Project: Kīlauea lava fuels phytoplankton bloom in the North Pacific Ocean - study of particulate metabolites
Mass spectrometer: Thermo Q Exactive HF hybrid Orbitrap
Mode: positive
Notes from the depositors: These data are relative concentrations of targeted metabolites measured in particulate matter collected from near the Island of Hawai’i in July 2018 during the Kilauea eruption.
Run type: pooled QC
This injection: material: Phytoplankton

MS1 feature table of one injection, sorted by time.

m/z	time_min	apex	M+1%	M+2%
164.0670	0.52	9.1e5	-	-
141.0509	0.52	7.3e5	-	-
112.0873	0.52	2.6e5	-	-
136.0619	0.52	2.2e5	-	-
223.9885	0.53	7.9e5	5	-
111.0920	0.53	7.5e5	-	-
200.9723	0.53	7.2e5	6	-
172.9771	0.53	7.1e5	-	-
109.0764	0.53	3.4e5	-	-
156.9661	0.53	3.2e5	-	-
99.0138	0.53	1.7e5	-	-
132.0037	0.53	1.6e5	-	-
126.9556	0.53	1.5e5	-	-
166.9432	0.53	1.3e5	-	-
133.9269	0.53	1.3e5	-	-
214.0037	0.53	1.3e5	-	-
151.0979	0.53	1.2e5	-	-
96.9614	0.53	1.1e5	-	-
159.9619	0.53	1.1e5	-	-
278.0272	0.53	1.1e5	-	-
160.9870	0.53	8.9e4	-	-
236.9387	0.53	7.8e4	-	-
184.9610	0.53	7.7e4	-	-
135.9454	0.53	6.6e4	-	-
214.9877	0.53	6.3e4	-	-
167.9820	0.53	5.5e4	-	-
331.9162	0.53	5.5e4	-	-
183.9867	0.53	5.5e4	-	-
113.0461	0.53	5.5e4	-	-
303.8839	0.53	5.2e4	-	-
293.8551	0.53	5.2e4	-	-
129.9517	0.53	5.0e4	-	-
99.0118	0.53	4.9e4	-	-
275.8890	0.53	4.7e4	-	-
276.9132	0.53	4.1e4	-	-
145.0353	0.53	9.5e5	4	-
174.9535	0.53	5.1e5	-	-
149.9404	0.53	4.0e5	-	-
111.9848	0.53	3.8e5	-	-
189.9591	0.53	3.8e5	-	-
111.9687	0.53	3.2e5	-	-
122.0195	0.53	3.2e5	-	-
114.9718	0.53	3.0e5	-	-
165.9830	0.53	2.8e5	-	-
137.9876	0.53	2.6e5	-	-
227.9828	0.53	2.5e5	-	-
146.9614	0.53	2.5e5	-	-
130.0864	0.53	1.7e5	-	-
159.9647	0.53	1.4e5	-	-
114.9645	0.53	1.2e5	-	-
133.9681	0.53	1.2e5	-	-
191.9562	0.53	1.2e5	-	-
123.9646	0.53	1.2e5	-	-
354.0334	0.53	1.1e5	-	-
103.9560	0.53	1.0e5	-	-
138.9954	0.53	9.3e4	-	-
107.9508	0.53	7.5e4	-	-
127.9669	0.53	7.3e4	-	-
217.9540	0.53	6.9e4	-	-
207.9252	0.53	6.5e4	-	-
104.0710	0.53	6.0e4	-	-
229.0033	0.53	6.0e4	-	-
184.5400	0.53	5.5e4	-	-
162.9982	0.53	5.2e4	-	-
182.1360	0.53	4.8e4	-	-
152.0568	0.53	4.0e4	-	-
150.0142	0.54	3.1e5	-	-
121.9664	0.54	2.6e5	-	-
99.0142	0.54	1.7e5	-	-
178.1227	0.54	1.5e5	-	-
170.9610	0.54	9.5e4	-	-
293.9995	0.54	4.7e4	-	-
173.0302	0.54	2.6e5	-	-
90.9482	0.54	1.4e5	-	-
119.0687	0.54	1.2e5	-	-
151.9374	0.54	1.2e5	-	-
255.0111	0.54	5.3e4	-	-
151.0751	0.54	3.9e4	-	-
213.9830	0.55	2.0e5	-	-
97.5148	0.55	1.2e5	-	-
339.0688	0.55	9.6e4	-	-
180.9898	0.55	8.1e4	-	-
189.9798	0.55	7.2e4	-	-
173.9596	0.55	6.5e4	-	-
111.5411	0.55	5.8e4	-	-
101.0602	0.55	6.4e5	-	-
110.5220	0.55	3.4e5	-	-
97.0289	0.55	2.8e5	-	-
152.9949	0.55	2.1e5	-	-
100.1125	0.55	1.7e5	-	-
135.0441	0.55	8.1e4	-	-
196.0169	0.55	6.4e4	-	-
131.0704	0.55	3.9e4	-	-
94.0059	0.56	8.0e5	-	-
159.9692	0.56	4.1e5	-	-
96.0030	0.56	2.8e5	-	-
109.0227	0.56	2.4e5	-	-
99.0445	0.56	2.1e5	-	-
171.1379	0.56	1.4e5	-	-
198.0106	0.56	1.3e5	-	-
174.9947	0.56	1.2e5	-	-
121.1014	0.56	1.2e5	-	-
155.9907	0.56	8.3e4	-	-
226.0532	0.56	8.0e4	-	-
110.5190	0.56	7.8e4	-	-
215.9800	0.56	7.7e4	-	-
168.9607	0.56	7.1e4	-	-
137.0962	0.56	6.4e4	-	-
126.9825	0.56	6.0e4	-	-
286.9420	0.56	4.9e4	-	-
176.9916	0.56	4.5e4	-	-
126.0551	0.56	4.3e4	-	-
142.0612	0.56	4.0e4	-	-
112.0397	0.56	4.0e4	-	-
129.0912	0.57	8.5e5	8	-
115.0757	0.57	8.4e5	6	-
108.0448	0.57	5.1e5	7	-
94.0656	0.57	4.7e5	-	-
111.0808	0.57	4.5e5	-	-
113.0600	0.57	4.4e5	-	-
127.0755	0.57	4.3e5	-	-
95.0190	0.57	4.3e5	-	-
97.0653	0.57	4.2e5	-	-
113.0964	0.57	3.2e5	-	-
95.0860	0.57	3.1e5	-	-
136.0216	0.57	3.0e5	-	-
109.1016	0.57	2.2e5	-	-
125.0599	0.57	2.2e5	-	-
231.1162	0.57	2.2e5	-	-
260.9538	0.57	2.0e5	-	-
210.0584	0.57	1.9e5	-	-
157.1224	0.57	1.9e5	-	-
111.0444	0.57	1.6e5	-	-
127.1119	0.57	1.6e5	-	-
116.0709	0.57	1.6e5	-	-
177.0547	0.57	1.5e5	-	-
153.1274	0.57	1.4e5	-	-
107.0859	0.57	1.2e5	-	-
196.0480	0.57	1.2e5	-	-
135.0805	0.57	1.1e5	-	-
185.1537	0.57	1.1e5	-	-
123.1170	0.57	1.0e5	-	-
167.1067	0.57	1.0e5	-	-
237.9378	0.57	9.6e4	-	-
199.1693	0.57	8.9e4	-	-
133.0649	0.57	6.2e4	-	-
163.1329	0.57	5.8e4	-	-
106.0655	0.57	5.4e4	-	-
169.0859	0.57	5.2e4	-	-
231.0190	0.57	5.0e4	-	-
149.0961	0.57	5.0e4	-	-
193.0385	0.57	4.8e4	-	-
195.1017	0.57	4.4e4	-	-
123.0555	0.57	4.3e4	-	-
138.0550	0.57	4.3e4	-	-
106.0417	0.57	4.1e4	-	-
144.1384	0.57	3.9e4	-	-
146.9804	0.57	8.9e5	-	-
102.0135	0.57	6.1e5	-	-
176.0135	0.57	5.7e5	-	-
171.0345	0.57	5.3e5	-	-
199.0295	0.57	4.9e5	-	-
114.0917	0.57	4.1e5	-	-
125.0963	0.57	4.0e5	-	-
139.1118	0.57	3.8e5	-	-
153.0910	0.57	1.7e5	-	-
116.1073	0.57	1.3e5	-	-
223.0966	0.57	1.1e5	-	-
137.0598	0.57	1.1e5	-	-
117.9907	0.58	9.3e5	-	-
184.0303	0.58	8.4e5	-	-
161.0143	0.58	8.2e5	-	-
138.4800	0.58	6.5e5	-	-
139.5273	0.59	9.7e5	-	-
225.9867	0.59	9.0e5	-	-
219.9913	0.59	8.6e5	-	-
199.4779	0.59	8.3e5	-	-
323.0912	0.59	7.0e5	-	-
185.0235	0.59	5.3e5	-	-
104.0496	0.59	9.4e5	-	-
222.5712	0.59	9.2e5	-	-
360.4413	0.59	9.0e5	-	-
341.4189	0.59	8.5e5	-	-
117.0607	0.59	8.1e5	-	-
129.9794	0.59	7.6e5	-	-
276.9641	0.59	6.7e5	-	-
327.2781	0.60	8.9e5	-	-
346.9182	0.60	8.5e5	-	-
287.9663	0.60	7.7e5	-	-
97.0452	0.60	7.7e5	-	-
279.9599	0.60	7.6e5	-	-
265.9668	0.60	7.3e5	-	-
326.6123	0.60	6.5e5	-	-
104.9083	0.60	9.4e5	-	-
292.6248	0.60	8.5e5	-	-
359.4427	0.60	7.7e5	-	-
114.5587	0.60	7.6e5	-	-
327.9764	0.60	7.3e5	-	-
442.8718	0.60	6.6e5	-	-
98.5507	0.60	6.6e5	-	-
